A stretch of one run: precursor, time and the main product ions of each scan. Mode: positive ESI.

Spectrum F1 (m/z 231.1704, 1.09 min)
strong (>30%): 86.0971
medium (5-30%): 72.0815 100.1125 231.1704
weak (<5%): 69.0707 118.0865 185.1648

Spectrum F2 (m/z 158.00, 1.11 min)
strong (>30%): 97.0081 125.0028
medium (5-30%): 78.9977 106.9924 139.0182
weak (<5%): 84.0451 158.0030

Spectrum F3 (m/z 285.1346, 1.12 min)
strong (>30%): 110.0717 285.1347
medium (5-30%): 72.0817 82.0532 83.0610 120.0810 166.0617 212.1183 257.1404 268.9779
weak (<5%): 70.0660 93.0451 268.1079 270.9767

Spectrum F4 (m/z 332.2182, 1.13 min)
strong (>30%): 86.0970 213.1596
medium (5-30%): 69.0705 72.0815 185.1648 199.1803 219.1340 227.1754 314.2078 332.2175
weak (<5%): 144.0807 308.8701

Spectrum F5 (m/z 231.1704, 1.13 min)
strong (>30%): 86.0971
medium (5-30%): 72.0816 100.1126 231.1706
weak (<5%): 118.0865 185.1647

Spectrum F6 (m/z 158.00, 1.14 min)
strong (>30%): 97.0082 125.0028
medium (5-30%): 78.9977 106.9924
weak (<5%): 84.0451 139.0182 158.0028

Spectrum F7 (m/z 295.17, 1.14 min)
strong (>30%): 86.0971
medium (5-30%): 69.0707 84.0451 91.0582 120.0811 166.0863 182.0811 225.0430 231.1129 277.1184
weak (<5%): 73.0475 102.0555 136.0759 227.0225

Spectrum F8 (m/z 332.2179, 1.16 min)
strong (>30%): 86.0971 199.1806
medium (5-30%): 72.0815 144.0812 185.1652 213.1604 227.1751 314.2084 332.2191
weak (<5%): 69.0707 219.1352 285.8555 308.8686 308.9022

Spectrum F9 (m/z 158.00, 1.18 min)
strong (>30%): 97.0081 125.0027
medium (5-30%): 78.9977 106.9924
weak (<5%): 139.0184 158.0031

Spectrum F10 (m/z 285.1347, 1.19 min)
strong (>30%): 110.0717 285.1345
medium (5-30%): 72.0816 82.0531 83.0610 120.0810 166.0614 212.1183 257.1398 268.9771
weak (<5%): 66.9905 70.0659 93.0451 268.1082

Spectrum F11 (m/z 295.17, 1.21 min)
strong (>30%): 86.0971
medium (5-30%): 69.0707 91.0582 120.0811 182.0811 225.0429 295.1656
weak (<5%): 84.0452 136.0760 166.0864 231.1123 277.1188

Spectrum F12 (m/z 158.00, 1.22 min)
strong (>30%): 97.0082 125.0028
medium (5-30%): 78.9977 106.9924
weak (<5%): 139.0183 158.0032

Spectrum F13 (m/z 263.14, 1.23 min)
strong (>30%): 86.0971
medium (5-30%): 69.0706 150.0584 246.0953 263.1429
weak (<5%): 91.0545 104.0532 204.0850

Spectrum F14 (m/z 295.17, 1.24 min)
strong (>30%): 86.0971
medium (5-30%): 69.0707 91.0580 120.0811 182.0813 225.0429 227.0224 277.1182
weak (<5%): 73.0476 84.0450 136.0755 165.0547 166.0867 231.1129

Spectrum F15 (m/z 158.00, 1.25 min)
strong (>30%): 97.0081 125.0028
medium (5-30%): 78.9977 106.9924 139.0182
weak (<5%): 111.0236 158.0029

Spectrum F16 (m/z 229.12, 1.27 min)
strong (>30%): 86.0971 116.0709
medium (5-30%): 69.0706 70.0659 211.1077
weak (<5%): 85.0403 113.1077 141.1024 169.0972

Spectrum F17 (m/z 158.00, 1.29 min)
strong (>30%): 97.0081 125.0027
medium (5-30%): 78.9977 106.9924 139.0182
weak (<5%): 158.0028

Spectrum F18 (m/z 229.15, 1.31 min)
strong (>30%): 86.0971 116.0709
medium (5-30%): 70.0659 211.1078
weak (<5%): 69.0707 85.0402 141.1022 169.0971

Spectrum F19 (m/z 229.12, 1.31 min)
strong (>30%): 86.0971 116.0709
medium (5-30%): 70.0659 211.1078
weak (<5%): 69.0706 85.0403 141.1023 169.0972

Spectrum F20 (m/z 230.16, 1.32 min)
strong (>30%): 86.0971 87.1004 116.0710 117.0744 230.1581
medium (5-30%): 70.0659 71.0692 212.1116
weak (<5%): 69.0706 142.1058

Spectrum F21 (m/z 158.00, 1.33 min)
strong (>30%): 97.0081 125.0027
medium (5-30%): 78.9977 106.9923 139.0182
weak (<5%): 158.0029

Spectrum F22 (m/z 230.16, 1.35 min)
strong (>30%): 86.0971 87.1004 116.0710 117.0744 230.1581
medium (5-30%): 70.0659 71.0692 142.1060 212.1112
weak (<5%): 69.0706 85.0402 114.1116 141.1022 170.1006

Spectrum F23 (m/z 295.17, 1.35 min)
strong (>30%): 86.0971
medium (5-30%): 91.0582 136.0758 182.0812 225.0431
weak (<5%): 73.0475 165.0545 227.0215

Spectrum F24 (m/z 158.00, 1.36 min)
strong (>30%): 97.0082 125.0028
medium (5-30%): 78.9977 106.9924 139.0182
weak (<5%): 158.0031

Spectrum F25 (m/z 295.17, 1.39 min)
strong (>30%): 86.0971
medium (5-30%): 136.0757 182.0814 225.0425
weak (<5%): 165.0546

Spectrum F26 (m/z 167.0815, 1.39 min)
strong (>30%): 121.0763 149.0710 167.0816
medium (5-30%): 84.9603 122.0841 149.0237
weak (<5%): 79.0549 102.9706 108.0686 123.0920 139.0187 139.0866 149.0451

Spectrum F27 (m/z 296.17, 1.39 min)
strong (>30%): 86.0971 164.0931
medium (5-30%): 87.1003 182.0803 226.0435 296.1684
weak (<5%): 91.0581 137.0793 183.0850

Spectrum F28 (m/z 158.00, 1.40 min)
strong (>30%): 97.0081 125.0027
medium (5-30%): 78.9977 106.9924
weak (<5%): 139.0182 158.0032

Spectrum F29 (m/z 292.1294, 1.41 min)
strong (>30%): 60.0452 146.0600 188.0707 205.0972 292.1294
medium (5-30%): 115.0503 118.0655 130.0651 132.0809 144.0807 159.0919 245.0927 246.1236 274.1192

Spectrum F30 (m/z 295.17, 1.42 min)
strong (>30%): 86.0971
medium (5-30%): 136.0759 182.0813 225.0428 295.1656
weak (<5%): 91.0586 119.0493 121.0844 165.0542 227.0229 249.1603

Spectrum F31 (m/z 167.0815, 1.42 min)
strong (>30%): 121.0763 167.0816
medium (5-30%): 84.9603 122.0841 149.0710
weak (<5%): 79.0548 102.9709 108.0686 123.0916 139.0183 139.0867 149.0235 149.0454

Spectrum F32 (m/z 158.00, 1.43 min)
strong (>30%): 97.0081 125.0027
medium (5-30%): 78.9977 106.9924
weak (<5%): 139.0182 158.0030

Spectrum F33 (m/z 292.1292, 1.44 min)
strong (>30%): 60.0452 146.0601 188.0705 205.0972 292.1292
medium (5-30%): 115.0503 118.0655 130.0654 132.0810 144.0810 159.0918 170.0604 246.1238 274.1192

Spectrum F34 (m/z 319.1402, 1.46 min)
strong (>30%): 130.0653 132.0808 146.0602 159.0919 169.0759 170.0604 187.0864 188.0706 205.0970 216.1134 244.1081 285.0869 302.1137 319.1400

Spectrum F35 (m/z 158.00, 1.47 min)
strong (>30%): 97.0081 125.0027
medium (5-30%): 78.9977 106.9924 139.0182
weak (<5%): 158.0028

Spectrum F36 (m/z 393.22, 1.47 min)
strong (>30%): 72.0815 309.1809 357.2021 375.2132 393.2234
medium (5-30%): 84.0815 86.0972 149.0237 150.0263 150.0915 210.1126 216.1229 231.1709 339.1911

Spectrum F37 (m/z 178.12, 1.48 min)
strong (>30%): 91.0548 119.0494 178.1226
medium (5-30%): 58.0660 88.0222
weak (<5%): 59.0737 121.0647 150.0263

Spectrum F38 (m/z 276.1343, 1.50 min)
strong (>30%): 146.0601 188.0705 205.0972 276.1340
medium (5-30%): 99.0557 118.0650 130.0653 132.0810 144.0809 159.0919 170.0601 187.0866 230.1292 258.1234

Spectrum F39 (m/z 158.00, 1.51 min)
strong (>30%): 97.0081 125.0027
medium (5-30%): 78.9977 106.9924
weak (<5%): 121.0080 139.0181

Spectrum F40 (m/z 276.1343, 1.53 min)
strong (>30%): 146.0602 188.0706 205.0972 276.1346
medium (5-30%): 70.0658 99.0559 118.0652 130.0655 132.0809 144.0810 159.0909 230.1287
weak (<5%): 66.0871 187.0872

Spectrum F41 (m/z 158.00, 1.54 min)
strong (>30%): 97.0081 125.0027
medium (5-30%): 78.9977 106.9923 139.0182
weak (<5%): 158.0027

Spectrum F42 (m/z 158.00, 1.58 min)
strong (>30%): 97.0081 125.0027
medium (5-30%): 78.9977 106.9923
weak (<5%): 139.0180 143.0729 158.0031

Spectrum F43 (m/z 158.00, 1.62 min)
strong (>30%): 97.0081 125.0027
medium (5-30%): 78.9977 106.9924
weak (<5%): 139.0181 158.0028

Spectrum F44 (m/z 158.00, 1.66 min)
strong (>30%): 97.0081 125.0027
medium (5-30%): 78.9977 106.9924
weak (<5%): 139.0181 158.0030

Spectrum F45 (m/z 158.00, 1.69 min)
strong (>30%): 97.0081 125.0027
medium (5-30%): 78.9977 106.9923
weak (<5%): 139.0182 158.0029

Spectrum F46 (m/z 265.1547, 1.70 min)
strong (>30%): 72.0815
medium (5-30%): 55.0551 120.0810 166.0862 265.1547

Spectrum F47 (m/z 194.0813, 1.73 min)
strong (>30%): 87.0447 108.0448 135.0441 136.0758 166.0863
medium (5-30%): 58.0660 80.0501 86.0971 107.0495 120.0812 148.0758 164.0706 170.9731 194.0815

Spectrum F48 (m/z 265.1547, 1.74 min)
strong (>30%): 72.0815
medium (5-30%): 55.0551 120.0811 166.0863 265.1551

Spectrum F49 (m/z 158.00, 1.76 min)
strong (>30%): 97.0081 125.0027
medium (5-30%): 78.9977 106.9924 139.0183
weak (<5%): 158.0027

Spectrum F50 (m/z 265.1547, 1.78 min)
strong (>30%): 72.0815
medium (5-30%): 55.0551 120.0810 166.0862 265.1554
weak (<5%): 70.0659

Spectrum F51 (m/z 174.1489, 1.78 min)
strong (>30%): 100.1125
medium (5-30%): 69.0706 86.0970 128.1071 174.1492
weak (<5%): 86.0607

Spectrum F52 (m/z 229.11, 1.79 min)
strong (>30%): 167.0703
medium (5-30%): 70.0659 79.0549 149.0597 193.0859
weak (<5%): 84.0813 86.0971 105.0703 120.0810 139.0753 141.0181 153.0546 181.0971 201.1232

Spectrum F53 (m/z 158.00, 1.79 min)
strong (>30%): 97.0081 125.0027
medium (5-30%): 78.9977 106.9923
weak (<5%): 139.0182 158.0029

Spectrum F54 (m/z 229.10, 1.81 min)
strong (>30%): 167.0703 183.0917 229.0970
medium (5-30%): 149.0598 193.0859
weak (<5%): 69.0706 70.0658 79.0549 86.0971 120.0811 139.0754 141.0184 153.0545 165.0905

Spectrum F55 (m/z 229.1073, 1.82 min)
strong (>30%): 167.0703 183.0917
medium (5-30%): 149.0598 193.0859
weak (<5%): 70.0659 79.0547 86.0969 115.0547 139.0754 142.0652 146.0602 153.0548 188.0704

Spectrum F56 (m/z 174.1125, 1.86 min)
strong (>30%): 86.0970 132.1020
medium (5-30%): 100.1125 128.1071

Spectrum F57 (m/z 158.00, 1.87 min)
strong (>30%): 97.0081 125.0027
medium (5-30%): 78.9977 84.0814 106.9923
weak (<5%): 86.0970 111.0237 139.0181 158.0028

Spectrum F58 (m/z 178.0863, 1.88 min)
strong (>30%): 160.0757
medium (5-30%): 58.0659 91.0548 118.0653 119.0493 132.0444 132.0808 136.0758 142.0652 178.0864
weak (<5%): 88.0222 115.0545

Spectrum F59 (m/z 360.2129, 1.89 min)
strong (>30%): 86.0970 243.1338
medium (5-30%): 69.0706 70.0658 72.0815 84.0450 88.0763 118.0866 183.1126 201.1234 215.1390 229.1183 247.1297 360.2124

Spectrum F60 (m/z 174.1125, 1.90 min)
strong (>30%): 86.0970 132.1020
medium (5-30%): 100.1125 128.1071

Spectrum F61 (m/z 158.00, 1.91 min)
strong (>30%): 97.0081 125.0027
medium (5-30%): 78.9977 106.9923
weak (<5%): 84.0814 139.0181 158.0028

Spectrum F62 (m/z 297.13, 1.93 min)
strong (>30%): 56.0503 61.0114 91.0580 104.0533 266.9990 281.0507 283.0302
medium (5-30%): 73.0475 120.0810 166.0863 225.0425 227.0217 249.1231 297.1270

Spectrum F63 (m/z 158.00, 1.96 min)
strong (>30%): 97.0081 125.0027
medium (5-30%): 78.9977 106.9924 139.0182
weak (<5%): 111.0238 130.0653 158.0027

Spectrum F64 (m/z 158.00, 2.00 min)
strong (>30%): 97.0081 125.0027
medium (5-30%): 78.9977 106.9923
weak (<5%): 139.0182 148.0186 158.0027

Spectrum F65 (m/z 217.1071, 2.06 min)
strong (>30%): 83.0498 111.0444 155.0702 173.0808 217.1070
medium (5-30%): 55.0551 89.0603 101.0601 113.0600 127.0756 129.0548 199.0964
weak (<5%): 85.0655 89.0239

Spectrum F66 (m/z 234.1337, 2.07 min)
strong (>30%): 173.0808 217.1070
medium (5-30%): 83.0497 111.0444 155.0702
weak (<5%): 55.0551 89.0602 101.0602 129.0547 199.0962

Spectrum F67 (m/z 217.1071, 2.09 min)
strong (>30%): 83.0498 111.0444 155.0703 173.0809 217.1071
medium (5-30%): 55.0551 89.0603 101.0602 113.0599 127.0757 129.0548 199.0965
weak (<5%): 85.0654 89.0239

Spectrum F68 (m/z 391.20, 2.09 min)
strong (>30%): 149.0234
medium (5-30%): 57.0707 71.0863 72.0815 167.0339 188.0705 205.0972 391.1976
weak (<5%): 113.1328 121.0285 146.0603 159.1127 279.1585 292.1291

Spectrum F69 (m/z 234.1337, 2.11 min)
strong (>30%): 173.0808 217.1070
medium (5-30%): 83.0497 111.0444 155.0702
weak (<5%): 55.0550 89.0602 101.0602 129.0548 199.0965

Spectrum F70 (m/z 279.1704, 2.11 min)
strong (>30%): 86.0971 120.0810
medium (5-30%): 166.0863 279.1702
weak (<5%): 103.0547 132.1019 233.1651

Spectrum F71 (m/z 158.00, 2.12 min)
strong (>30%): 97.0081 125.0027
medium (5-30%): 78.9977 106.9923
weak (<5%): 139.0181 158.0029

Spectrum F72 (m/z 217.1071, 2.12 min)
strong (>30%): 83.0498 111.0444 155.0702 173.0808 217.1070
medium (5-30%): 55.0551 86.0969 89.0603 100.0398 101.0601 129.0548 143.1179 175.0866 199.0968

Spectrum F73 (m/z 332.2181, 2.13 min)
strong (>30%): 86.0970 173.1284 201.1233
medium (5-30%): 60.0452 69.0706 70.0659 132.1021 219.1339 332.2182
weak (<5%): 72.0816 120.0809

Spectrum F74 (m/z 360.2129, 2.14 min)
strong (>30%): 86.0970 201.1233 229.1182
medium (5-30%): 69.0706 70.0658 88.0398 132.1020 141.1022 156.1019 183.1129 247.1279 360.2160
weak (<5%): 96.0816 98.0242

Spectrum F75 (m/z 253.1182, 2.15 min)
strong (>30%): 235.1076 253.1181
medium (5-30%): 147.0917 161.1072 207.1127
weak (<5%): 165.1016 175.0864 189.1026 217.0971

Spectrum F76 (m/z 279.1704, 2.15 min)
strong (>30%): 86.0970 120.0810
medium (5-30%): 149.0232 166.0863 279.1703
weak (<5%): 103.0545 233.1640

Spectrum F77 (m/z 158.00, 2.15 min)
strong (>30%): 97.0081 125.0027
medium (5-30%): 78.9977 106.9923
weak (<5%): 139.0182 158.0026

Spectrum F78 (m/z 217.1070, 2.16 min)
strong (>30%): 83.0497 111.0444 155.0702 173.0808 217.1070
medium (5-30%): 55.0551 89.0602 100.0397 101.0602 113.0600 129.0547 199.0963
weak (<5%): 127.0755 175.0867

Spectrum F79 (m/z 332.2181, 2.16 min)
strong (>30%): 86.0970 173.1283 201.1232
medium (5-30%): 60.0452 69.0706 132.1015 219.1338 332.2179
weak (<5%): 70.0658 87.0560 314.2073

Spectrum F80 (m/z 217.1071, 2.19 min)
strong (>30%): 83.0497 111.0444 155.0702 173.0807 217.1069
medium (5-30%): 55.0550 89.0602 101.0601 127.0754 129.0547 199.0964
weak (<5%): 85.0654 89.0239 113.0602

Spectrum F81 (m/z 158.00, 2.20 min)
strong (>30%): 97.0081 125.0027
medium (5-30%): 78.9977 106.9923
weak (<5%): 139.0182 148.0186 158.0031

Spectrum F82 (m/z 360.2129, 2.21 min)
strong (>30%): 86.0970 201.1232 229.1182
medium (5-30%): 70.0658 88.0399 132.1019 141.1021 156.1020 183.1127 360.2151
weak (<5%): 73.0290 100.0396 138.0914 342.2014

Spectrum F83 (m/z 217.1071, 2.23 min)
strong (>30%): 83.0497 111.0444 155.0701 173.0808 217.1069
medium (5-30%): 55.0551 89.0603 101.0600 127.0757 129.0547 199.0964
weak (<5%): 85.0652 98.0604 113.0601

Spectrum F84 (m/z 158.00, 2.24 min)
strong (>30%): 97.0081 125.0027
medium (5-30%): 78.9977 106.9923
weak (<5%): 139.0181 158.0033

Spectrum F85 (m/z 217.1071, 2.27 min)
strong (>30%): 83.0498 111.0443 155.0702 173.0807 217.1069
medium (5-30%): 55.0550 66.0698 89.0603 101.0600 127.0751 129.0547 199.0961
weak (<5%): 98.0604 173.0135

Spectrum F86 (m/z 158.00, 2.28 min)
strong (>30%): 97.0081 125.0027
medium (5-30%): 78.9977 106.9923
weak (<5%): 139.0182 148.0184 158.0028

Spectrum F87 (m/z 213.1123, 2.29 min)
strong (>30%): 83.0498 139.0389 195.1018 213.1118
medium (5-30%): 70.0658 72.0814 86.0971 88.0762 107.0859 139.0751 139.1116 163.0752 167.1067
weak (<5%): 111.0808

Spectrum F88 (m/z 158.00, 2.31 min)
strong (>30%): 97.0080 125.0026
medium (5-30%): 78.9976 106.9923 139.0181
weak (<5%): 148.0188 158.0027

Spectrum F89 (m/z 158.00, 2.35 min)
strong (>30%): 97.0080 125.0026
medium (5-30%): 78.9976 106.9923
weak (<5%): 111.0234 139.0180 148.0187 158.0027

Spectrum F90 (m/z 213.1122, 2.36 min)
strong (>30%): 83.0497 139.0389 195.1016
medium (5-30%): 70.0658 88.0763 139.0749 163.0753 167.1065 213.1116
weak (<5%): 72.0815 107.0860 111.0808 139.1115 169.0859

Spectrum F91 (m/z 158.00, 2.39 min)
strong (>30%): 97.0080 125.0026
medium (5-30%): 78.9976 106.9923
weak (<5%): 139.0181 148.0184 158.0028

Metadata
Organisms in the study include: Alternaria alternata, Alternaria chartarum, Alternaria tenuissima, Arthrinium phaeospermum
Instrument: Q Exactive Plus
Preparation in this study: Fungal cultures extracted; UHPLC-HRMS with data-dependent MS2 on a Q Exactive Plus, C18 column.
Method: UHPLC-HRMS ddMS2 C18 Q Exactive Plus
Dataset: environmental fungi dataset 01
Repository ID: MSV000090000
